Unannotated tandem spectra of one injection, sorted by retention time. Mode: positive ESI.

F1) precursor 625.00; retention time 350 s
strong (>30%): 149.0236 207.0658 221.1293 222.1290 229.0481 303.2074 442.2457 463.2882 513.1379 604.3351
medium (5-30%): 244.2066 252.1756 265.1079 365.1216 435.1270 479.1526 575.8931 604.8372

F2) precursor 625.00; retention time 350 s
strong (>30%): 149.0234 207.0660 221.1284 222.1283 229.0483 240.1754 244.2067 246.2431 265.1071 303.2072 365.1211 435.1263 442.2465 463.2881 479.1527 513.1368 575.8921
medium (5-30%): 252.1753

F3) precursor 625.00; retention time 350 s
strong (>30%): 149.0236 207.0659 229.0485 244.2064 246.2436 265.1075 303.2072 435.1264 463.2884 479.1528 513.1370
medium (5-30%): 114.0913 221.1288 240.1757 252.1751 365.1211 575.8935 576.3942

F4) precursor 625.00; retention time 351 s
strong (>30%): 149.0238 207.0657 229.0482 246.2434 265.1079 435.1269 479.1534 513.1371
medium (5-30%): 114.0919 240.1752 244.2064 252.1751 256.2066 363.1415 436.1304 463.2879 519.2784 575.8933

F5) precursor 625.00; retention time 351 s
strong (>30%): 149.0239 207.0661 229.0483 240.1755 246.2437 252.1751 265.1078 363.1417 435.1268 479.1531
medium (5-30%): 114.0920 244.2063 256.2066 463.2881 464.2611 513.1370 519.2780 575.8925

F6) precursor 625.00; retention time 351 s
strong (>30%): 114.0918 149.0237 207.0658 229.0483 240.1757 246.2432 252.1755 265.1079 363.1418 435.1267 479.1527
medium (5-30%): 234.1286 244.2064 256.2060 463.2885 464.2609 519.2786 575.8927

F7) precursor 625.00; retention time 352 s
strong (>30%): 114.0920 149.0237 207.0660 229.0481 240.1751 252.1756 265.1078 363.1414 435.1264 479.1527
medium (5-30%): 191.0724 234.1285 244.2066 256.2060 364.1482 461.1427 519.2778 575.8945

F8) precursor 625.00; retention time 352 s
strong (>30%): 149.0238 207.0657 229.0481 252.1751 265.1077 363.1411 479.1526
medium (5-30%): 114.0918 121.0292 191.0706 240.1753 244.2066 256.2065 364.1471 403.1003 461.1422 519.2778 575.8932

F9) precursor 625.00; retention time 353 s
strong (>30%): 149.0238 207.0658 252.1755 265.1079 363.1420 403.1009 479.1530
medium (5-30%): 114.0919 121.0288 191.0719 229.0482 240.1758 244.2065 279.0941 364.1477 461.1425 519.2787 575.8928

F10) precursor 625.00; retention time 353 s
strong (>30%): 149.0237 207.0657 229.0479 265.1080 363.1419 403.1004 479.1530
medium (5-30%): 84.9604 114.0916 121.0287 189.0570 240.1754 244.2066 252.1754 256.2059 364.1465 461.1423 519.2783

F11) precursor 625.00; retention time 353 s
strong (>30%): 149.0236 207.0656 229.0480 252.1754 265.1075 363.1418 403.1002 479.1536
medium (5-30%): 84.9601 114.0917 121.0286 240.1751 244.2063 256.2064 279.0940 364.1466 461.1413 519.2778

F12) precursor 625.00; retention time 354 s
strong (>30%): 149.0237 207.0658 229.0475 240.1751 252.1753 265.1079 363.1420 403.1003 479.1528
medium (5-30%): 84.9601 114.0917 121.0288 244.2063 256.2065 364.1470 461.1430 464.2595 519.2776

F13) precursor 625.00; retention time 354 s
strong (>30%): 149.0240 207.0660 229.0482 240.1757 252.1756 265.1082 363.1422 403.1010 464.2601 479.1530
medium (5-30%): 112.1123 114.0918 121.0290 244.2067 256.2069 461.1432 464.7616 519.2784

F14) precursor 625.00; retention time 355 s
strong (>30%): 112.1124 149.0236 207.0657 229.0477 265.1075 403.1001 464.2590 479.1528
medium (5-30%): 114.0920 240.1748 244.2062 252.1755 256.2059 363.1421 404.1040 461.1423 464.7597 563.3042

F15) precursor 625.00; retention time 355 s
strong (>30%): 112.1125 149.0235 207.0656 229.0476 403.1004
medium (5-30%): 114.0916 121.0290 240.1751 244.2058 252.1752 256.2060 265.1073 363.1423 404.1037 414.3004 461.1417 464.2586 479.1521

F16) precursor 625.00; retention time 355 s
strong (>30%): 112.1124 149.0237 207.0655 229.0474 403.1001
medium (5-30%): 114.0915 121.0288 240.1753 244.2061 252.1753 265.1073 363.1416 404.1031 414.3005 461.1421 464.2583 479.1531 557.1636

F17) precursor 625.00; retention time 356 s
strong (>30%): 112.1125 149.0238 207.0658 229.0479 403.1006 557.1641
medium (5-30%): 114.0920 121.0286 171.0058 240.1754 244.2064 252.1753 256.2068 265.1075 363.1427 404.1041 414.3010 461.1420

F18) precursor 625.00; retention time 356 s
strong (>30%): 112.1125 149.0237 207.0657 229.0477 363.1422 403.1006 557.1638
medium (5-30%): 114.0919 121.0290 240.1756 244.2064 252.1755 256.2068 265.1076 404.1041 414.3008 461.1427 558.1660

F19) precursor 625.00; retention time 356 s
strong (>30%): 112.1125 149.0237 207.0661 229.0477 363.1425 403.1007 557.1635
medium (5-30%): 114.0917 121.0287 240.1753 244.2063 252.1753 256.2062 265.1082 389.2516 507.3137 519.2777 558.1666

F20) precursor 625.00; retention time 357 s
strong (>30%): 149.0239 207.0660 403.1008 557.1638
medium (5-30%): 112.1123 114.0916 229.0483 240.1758 244.2066 252.1757 256.2066 265.1076 331.0831 363.1427 389.2522 507.3146 519.2775 558.1675

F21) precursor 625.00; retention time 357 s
strong (>30%): 149.0239 207.0657 229.0480 403.1003 557.1639
medium (5-30%): 114.0920 173.0964 240.1753 244.2069 252.1756 254.1911 256.2066 265.1085 363.1420 389.2514 507.3144 519.2789 558.1671

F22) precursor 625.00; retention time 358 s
strong (>30%): 149.0238 207.0656 229.0481 254.1910 389.2514 403.1006 557.1639
medium (5-30%): 114.0919 121.0288 173.0973 240.1750 244.2067 252.1753 256.2067 363.1423 404.1039 507.3146 558.1673

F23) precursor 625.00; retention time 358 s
strong (>30%): 149.0238 207.0659 229.0479 254.1915 389.2518 403.1007 557.1640
medium (5-30%): 114.0921 121.0286 240.1756 244.2063 252.1755 256.2066 363.1427 404.1042 507.3148 513.1377 558.1672

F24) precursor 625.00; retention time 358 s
strong (>30%): 149.0240 207.0659 229.0480 254.1911 389.2519 403.1006
medium (5-30%): 114.0918 121.0290 240.1756 244.2068 252.1758 256.2064 404.1041 486.2726 507.3142 513.1376 557.1639 563.3042

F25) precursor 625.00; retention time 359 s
strong (>30%): 149.0239 207.0658 229.0479 254.1911 389.2517 403.1005
medium (5-30%): 114.0917 121.0288 240.1759 244.2068 252.1759 256.2063 366.2255 404.1039 486.2727 507.3145 513.1373 563.3047

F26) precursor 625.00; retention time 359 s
strong (>30%): 149.0235 207.0657 229.0479 252.1758 389.2512 403.1006
medium (5-30%): 114.0917 240.1751 244.2064 254.1910 256.2063 366.2255 390.2556 486.2722 507.3138 513.1376 537.1951 563.3041

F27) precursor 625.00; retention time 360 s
strong (>30%): 149.0238 389.2514
medium (5-30%): 114.0918 207.0660 229.0479 240.1755 244.2071 252.1759 254.1910 256.2066 265.1080 366.2257 390.2553 403.1001 486.2715 507.3141 537.1956 563.3034

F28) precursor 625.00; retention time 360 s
strong (>30%): 389.2512
medium (5-30%): 114.0918 149.0238 207.0655 229.0481 240.1755 244.2066 252.1757 254.1907 256.2067 265.1078 366.2260 390.2552 403.1001 486.2720 537.1948 563.3041 576.3845

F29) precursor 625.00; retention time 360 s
strong (>30%): 149.0237 389.2513
medium (5-30%): 114.0919 121.0290 207.0660 229.0484 244.2070 252.1752 254.1912 256.2066 265.1079 390.2546 395.0741 486.2722 527.1531 537.1944 563.3043 576.3853

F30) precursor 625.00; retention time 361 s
strong (>30%): 149.0238 389.2515
medium (5-30%): 114.0916 121.0289 207.0657 229.0485 244.2066 247.0584 252.1755 254.1905 256.2069 265.1078 390.2552 395.0741 537.1955 563.3040 576.3856 607.3300

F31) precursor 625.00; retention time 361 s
strong (>30%): 149.0239 389.2514
medium (5-30%): 114.0917 121.0288 207.0660 229.0484 244.2061 247.0586 252.1757 254.1913 256.2066 265.1072 390.2544 395.0741 527.1528 537.1948 563.3041 576.3851

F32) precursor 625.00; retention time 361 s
strong (>30%): 149.0236 389.2512
medium (5-30%): 114.0917 121.0286 207.0658 229.0481 244.2059 247.0578 252.1752 256.2068 265.1074 390.2546 395.0740 537.1947 563.3038 576.3849
weak (<5%): 240.1752 493.1683

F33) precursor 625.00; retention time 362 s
strong (>30%): 149.0238 389.2513
medium (5-30%): 114.0920 121.0289 207.0658 229.0483 244.2067 247.0580 252.1754 256.2067 265.1075 390.2548 395.0742 493.1684 537.1951 563.3049 601.1902
weak (<5%): 240.1755

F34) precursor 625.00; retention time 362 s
strong (>30%): 389.2513
medium (5-30%): 149.0235 158.1542 207.0656 229.0483 244.2062 252.1754 256.2062 265.1077 266.1851 390.2547 395.0742 493.1685 537.1946 601.1898 602.1938
weak (<5%): 114.0915 240.1753

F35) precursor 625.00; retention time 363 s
strong (>30%): 389.2516 601.1900
medium (5-30%): 149.0240 158.1548 207.0660 229.0489 244.2067 252.1754 256.2068 265.1078 266.1809 390.2549 493.1693 537.1951 602.1938
weak (<5%): 114.0921 395.0754 563.3036

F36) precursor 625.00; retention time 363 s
strong (>30%): 389.2514 601.1895
medium (5-30%): 149.0239 158.1542 207.0654 256.2064 265.1078 390.2549 493.1686 537.1955 563.3041 602.1929 603.1957
weak (<5%): 114.0918 244.2064 252.1754 254.1912 266.1756

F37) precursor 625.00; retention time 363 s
strong (>30%): 389.2511 601.1893
medium (5-30%): 149.0237 207.0653 390.2547 493.1685 602.1929 603.1960
weak (<5%): 114.0917 254.1909 256.2062 265.1077 266.1847 483.1263 508.2853 537.1946 601.4373 617.1638

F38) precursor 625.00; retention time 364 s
strong (>30%): 389.2515 601.1899
medium (5-30%): 149.0238 254.1911 390.2549 493.1686 602.1935 603.1961
weak (<5%): 114.0919 207.0661 222.1284 256.2063 265.1078 483.1270 508.2849 537.1954 601.4376 617.1628

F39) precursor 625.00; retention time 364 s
strong (>30%): 389.2519 601.1901
medium (5-30%): 149.0239 254.1917 390.2552 493.1689 508.2859 602.1935 603.1967
weak (<5%): 114.0920 207.0661 222.1280 256.2066 265.1081 483.1274 537.1954 601.4380 617.1641

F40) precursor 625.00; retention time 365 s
strong (>30%): 389.2514 601.1896
medium (5-30%): 149.0238 207.0663 222.1277 252.1755 254.1915 256.2063 265.1079 390.2554 427.2671 493.1687 508.2850 537.1949 602.1937 603.1966
weak (<5%): 114.0915 483.1267

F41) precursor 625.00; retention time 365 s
strong (>30%): 389.2515 601.1898
medium (5-30%): 114.0919 149.0235 207.0661 222.1280 236.1443 252.1751 254.1915 256.2067 258.2225 265.1079 390.2550 427.2667 493.1687 537.1949 551.3409 602.1935

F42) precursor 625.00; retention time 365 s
strong (>30%): 389.2516
medium (5-30%): 114.0919 149.0239 207.0657 222.1285 236.1449 252.1753 254.1921 256.2068 258.2221 265.1078 390.2551 427.2668 493.1693 537.1947 551.3404 601.1905 602.1932

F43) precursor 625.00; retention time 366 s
strong (>30%): 389.2514
medium (5-30%): 114.0917 149.0238 207.0656 222.1286 244.2065 247.0587 252.1750 254.1907 256.2065 258.2219 265.1074 390.2540 493.1692 537.1944 551.3406 563.3054 601.1909

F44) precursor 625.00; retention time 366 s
strong (>30%): 389.2512
medium (5-30%): 114.0920 149.0241 207.0658 222.1281 244.2061 247.0589 252.1753 254.1914 256.2061 258.2217 265.1075 387.2361 390.2545 493.1686 537.1943 551.3414 563.3047

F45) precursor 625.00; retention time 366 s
strong (>30%): 389.2510
medium (5-30%): 114.0917 149.0236 207.0659 222.1279 244.2068 247.0589 252.1754 254.1911 256.2064 265.1083 266.1923 387.2351 390.2545 441.2103 493.1684 537.1943 551.3412

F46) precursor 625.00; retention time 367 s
strong (>30%): 114.0923 149.0236 207.0658 252.1754 256.2067 387.2358 389.2515 441.2108 607.3304 619.4409
medium (5-30%): 222.1283 244.2067 254.1911 258.2225 265.1075 266.1929 537.1946 551.3411

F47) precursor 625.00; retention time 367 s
strong (>30%): 84.9602 114.0921 149.0237 207.0660 252.1755 254.1906 256.2067 258.2224 265.1079 266.1925 387.2359 389.2509 441.2105 537.1950 551.3397 563.3046 607.3303 619.4404

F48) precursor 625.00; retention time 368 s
strong (>30%): 114.0919 149.0235 207.0661 252.1750 254.1912 256.2064 266.1929 387.2362 389.2510 506.3569 530.2986 563.3047 607.3301 619.4406
medium (5-30%): 258.2218 265.1081 433.2771 608.3349

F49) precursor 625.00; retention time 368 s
strong (>30%): 114.0917 149.0239 207.0658 252.1751 254.1913 256.2067 258.2223 266.1921 387.2364 389.2502 433.2783 506.3573 530.2981 563.3041 607.3306
medium (5-30%): 84.9602 265.1081 608.3337

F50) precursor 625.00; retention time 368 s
strong (>30%): 84.9602 114.0917 149.0240 207.0659 252.1755 254.1911 256.2062 258.2227 265.1075 266.1925 304.0978 387.2357 389.2503 433.2778 506.3574 530.2988 563.3054 607.3305

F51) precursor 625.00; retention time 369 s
strong (>30%): 84.9601 114.0916 149.0241 207.0660 240.1752 252.1752 254.1914 256.2066 258.2220 266.1929 304.0977 387.2354 389.2507 433.2784 506.3564 530.2986 563.3049 607.3306

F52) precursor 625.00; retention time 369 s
strong (>30%): 84.9603 114.0920 149.0245 207.0665 240.1754 252.1756 254.1911 256.2067 258.2228 265.1084 266.1920 304.0979 387.2363 389.2509 433.2777 530.2982 563.3054 607.3315

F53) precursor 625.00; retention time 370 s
strong (>30%): 84.9603 114.0920 149.0237 207.0662 240.1752 252.1754 254.1918 256.2070 258.2217 265.1079 266.1920 304.0977 387.2356 389.2499 433.2777 607.3311 619.4407
medium (5-30%): 563.3058

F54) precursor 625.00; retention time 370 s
strong (>30%): 84.9602 114.0918 149.0241 207.0660 240.1755 252.1749 254.1915 256.2063 258.2217 265.1082 266.1917 367.1162 387.2351 389.2506 433.2776 461.1432 607.3302 619.4407

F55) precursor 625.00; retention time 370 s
strong (>30%): 84.9601 114.0919 149.0240 207.0652 252.1747 254.1911 256.2062 258.2216 265.1078 266.1911 367.1160 387.2354 389.2499 433.2774 461.1427 607.3300 619.4413
medium (5-30%): 240.1756

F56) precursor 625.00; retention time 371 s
strong (>30%): 114.0923 149.0240 207.0656 254.1920 258.2217 265.1077 367.1160 387.2355 433.2777 461.1426 607.3303 619.4399
medium (5-30%): 84.9599 201.0476 247.0590 252.1750 256.2062 266.1916

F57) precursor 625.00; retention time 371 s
strong (>30%): 149.0237 265.1076 367.1158 433.2783 461.1426
medium (5-30%): 84.9603 114.0922 207.0658 247.0587 254.1917 256.2063 258.2222 266.1921 279.0939 387.2353 462.1470 595.3671 607.3311

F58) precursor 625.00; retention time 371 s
strong (>30%): 265.1079 367.1162 461.1427
medium (5-30%): 114.0917 149.0241 207.0661 215.0924 247.0586 254.1915 256.2066 258.2220 266.1919 281.1151 329.1371 433.2777 462.1468 595.3661 607.3304

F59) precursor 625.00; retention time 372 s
strong (>30%): 265.1078 461.1425
medium (5-30%): 149.0242 207.0661 215.0926 247.0584 252.1754 254.1912 256.2070 258.2220 266.1921 281.1156 329.1364 367.1161 433.2778 462.1459 595.3666 607.3307

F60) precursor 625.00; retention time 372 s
strong (>30%): 265.1080 329.1367 461.1424
medium (5-30%): 149.0237 207.0660 215.0928 247.0585 252.1754 254.1916 256.2068 258.2219 266.1917 281.1156 330.1399 433.2776 462.1458 552.3115 595.3668

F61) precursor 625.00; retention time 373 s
strong (>30%): 265.1079 329.1365 461.1425
medium (5-30%): 149.0239 207.0659 215.0927 247.0586 252.1752 254.1909 258.2221 266.1923 281.1155 330.1397 433.2776 462.1459 463.1512 552.3115 595.3672

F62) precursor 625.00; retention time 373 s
strong (>30%): 329.1366 461.1427
medium (5-30%): 91.0549 149.0239 207.0661 215.0922 247.0587 254.1914 258.2221 265.1081 266.1922 270.2224 281.1157 330.1402 433.2786 462.1466 463.1513 595.3668

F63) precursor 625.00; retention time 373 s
strong (>30%): 329.1366 461.1424
medium (5-30%): 149.0238 207.0659 215.0921 247.0583 254.1911 258.2220 265.1079 266.1930 270.2223 330.1396 433.2780 462.1462 595.3666
weak (<5%): 114.0917 256.2065 607.3298

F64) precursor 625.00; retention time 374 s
strong (>30%): 329.1365 461.1423
medium (5-30%): 149.0239 207.0661 215.0922 247.0583 254.1912 258.2223 265.1080 266.1918 270.2226 330.1403 402.3369 433.2776 462.1461 607.3319
weak (<5%): 114.0916 237.0744

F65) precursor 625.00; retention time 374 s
strong (>30%): 461.1426
medium (5-30%): 149.0238 207.0658 215.0924 247.0587 254.1913 265.1080 266.1920 270.2221 329.1367 330.1407 367.1166 402.3371 462.1463
weak (<5%): 114.0917 237.0744 258.2220 433.2775

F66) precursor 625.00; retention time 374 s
strong (>30%): 461.1425
medium (5-30%): 149.0239 207.0658 215.0918 238.1600 247.0584 254.1913 265.1078 266.1918 270.2225 329.1367 367.1167 462.1460
weak (<5%): 114.0916 157.0500 237.0739 258.2224 463.1496

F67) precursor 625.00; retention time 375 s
strong (>30%): 461.1425
medium (5-30%): 149.0239 207.0659 215.0919 238.1600 247.0588 265.1078 266.1926 270.2223 329.1368 367.1166 462.1463
weak (<5%): 157.0507 237.0742 254.1914 258.2228 463.1502 607.3314

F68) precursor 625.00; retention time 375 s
strong (>30%): 461.1425
medium (5-30%): 149.0239 207.0660 215.0919 238.1598 247.0585 265.1080 462.1459 463.1505 607.3309
weak (<5%): 157.0497 237.0739 254.1911 258.2224 266.1926 270.2223 367.1164 461.3596

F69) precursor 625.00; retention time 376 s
strong (>30%): 461.1429
medium (5-30%): 149.0240 207.0662 215.0921 247.0587 265.1080 462.1463 463.1512 607.3314
weak (<5%): 157.0503 237.0746 238.1597 254.1910 258.2224 266.1116 266.1921 270.2220 403.1002

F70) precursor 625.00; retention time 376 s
strong (>30%): 461.1427
medium (5-30%): 149.0238 207.0658 215.0921 247.0587 254.1908 258.2222 265.1081 266.1920 462.1461 463.1511 607.3302
weak (<5%): 152.1075 222.1290 237.0744 270.2224 355.1891 403.1012

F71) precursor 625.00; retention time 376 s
strong (>30%): 461.1419
medium (5-30%): 149.0238 152.1073 207.0656 215.0914 247.0581 254.1908 258.2218 265.1073 266.1917 292.1886 355.1889 462.1454 607.3304
weak (<5%): 222.1283 270.2222 463.1495 485.1784

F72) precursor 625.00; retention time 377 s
strong (>30%): 461.1419
medium (5-30%): 149.0238 152.1075 207.0658 215.0919 247.0583 252.1769 254.1905 258.2220 265.1076 266.1914 270.2218 281.1153 292.1891 355.1893 462.1459 477.3040 485.1786

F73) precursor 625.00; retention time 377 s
strong (>30%): 461.1422
medium (5-30%): 149.0238 152.1072 207.0653 215.0918 247.0581 254.1903 258.2218 265.1072 266.1917 270.2215 281.1149 292.1891 329.1366 462.1462 477.3034 485.1786 571.1789

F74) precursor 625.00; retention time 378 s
strong (>30%): 149.0237 207.0656 453.1159 461.1420 485.1788
medium (5-30%): 215.0916 247.0582 254.1908 258.2219 265.1072 266.1914 268.2069 270.2220 281.1151 305.0996 462.1452 477.3036 571.1793

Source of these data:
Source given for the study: cover crops
Study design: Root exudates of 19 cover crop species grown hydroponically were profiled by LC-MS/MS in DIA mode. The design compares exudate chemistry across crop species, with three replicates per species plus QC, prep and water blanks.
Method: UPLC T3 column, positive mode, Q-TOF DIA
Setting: hydroponic
Material: root exudate
Dataset: CoverCrop RootExudates LCMS/MS DIA
